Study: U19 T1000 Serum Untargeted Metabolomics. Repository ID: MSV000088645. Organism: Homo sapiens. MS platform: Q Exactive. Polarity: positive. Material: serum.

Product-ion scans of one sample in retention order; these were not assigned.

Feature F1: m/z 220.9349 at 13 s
203.053  4.79
178.124  1.56
178.065  11.77
177.062  7.68
164.921  4.03
164.030  18.03
160.054  24.93
159.051  12.88
120.004  5.56
104.993  2.45
96.922  43.26
92.981  2.62
91.980  3.13
90.977  100.00
86.993  3.61
82.945  34.08
80.948  3.92
62.982  7.22

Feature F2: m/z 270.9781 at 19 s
234.982  8.77
225.035  1.58
214.007  3.97
213.000  5.90
212.975  1.54
203.053  2.56
165.014  2.46
136.007  3.88
135.003  100.00
116.993  3.40
104.993  16.46
98.919  1.26
96.922  8.25
96.045  1.75
90.977  3.00
82.945  11.16
80.948  43.77
62.982  1.42

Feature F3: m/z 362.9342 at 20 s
304.976  3.51
234.982  5.41
227.049  6.18
226.046  30.25
213.000  2.22
194.023  3.12
191.077  3.70
191.041  8.74
176.066  5.29
174.014  4.32
164.921  2.57
158.964  7.56
136.076  2.84
136.007  2.97
135.003  100.00
90.977  15.82
82.945  3.01
80.948  12.82

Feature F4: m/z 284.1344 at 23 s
227.049  5.38
226.046  60.64
216.923  6.33
204.064  3.14
188.064  2.52
169.986  8.89
165.992  3.50
164.921  11.72
163.976  3.37
158.964  5.26
152.057  6.62
151.028  2.49
149.019  32.20
125.024  2.90
90.977  22.03
85.029  4.45
82.945  2.36
80.948  100.00

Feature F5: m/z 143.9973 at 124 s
143.997  1.46
125.987  1.82
122.020  3.34
121.966  4.40
120.981  3.98
120.024  2.96
115.119  1.36
114.115  18.97
102.970  14.15
101.116  1.81
100.112  26.90
98.060  1.07
85.963  1.54
85.076  1.74
84.960  100.00
72.081  4.87
56.965  2.14

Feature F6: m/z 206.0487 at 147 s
184.970  6.26
143.997  41.58
125.987  35.45
102.970  14.70
91.891  5.71
91.054  4.72
84.960  100.00
71.995  4.35
61.022  3.75
59.082  3.14
59.073  5.38
58.066  8.17

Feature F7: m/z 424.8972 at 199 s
410.088  8.36
288.922  34.72
233.739  8.63
220.935  63.62
164.862  6.25
150.813  6.81
90.977  100.00
80.948  6.66
63.970  5.57
60.025  5.08

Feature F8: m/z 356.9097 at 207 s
288.923  23.66
239.824  5.04
220.935  69.87
173.816  5.30
96.907  4.61
90.977  100.00
89.060  6.05
80.948  6.41
70.966  4.35
57.068  3.81
55.929  3.75

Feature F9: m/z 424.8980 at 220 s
288.922  31.45
279.311  6.30
256.110  5.41
220.935  58.64
185.097  6.23
168.109  4.38
143.052  5.02
90.977  100.00
58.069  4.01
56.032  4.06
55.952  4.35
50.049  4.07

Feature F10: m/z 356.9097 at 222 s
288.922  21.90
235.887  3.67
220.935  54.83
217.104  3.34
182.845  3.08
168.114  3.01
105.956  3.32
96.081  2.71
91.892  6.59
90.977  100.00

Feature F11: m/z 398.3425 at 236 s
398.342  100.00
384.956  7.42
276.143  6.28
264.912  5.85
262.923  8.11
160.012  6.64
108.063  5.15
101.060  5.50
91.891  9.88
90.977  8.71
80.948  10.77
64.978  7.98

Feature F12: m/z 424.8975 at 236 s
288.922  40.94
230.995  7.35
220.935  60.64
199.181  6.82
191.769  7.03
190.991  6.63
120.985  6.37
90.977  100.00
85.959  6.68
80.948  6.69
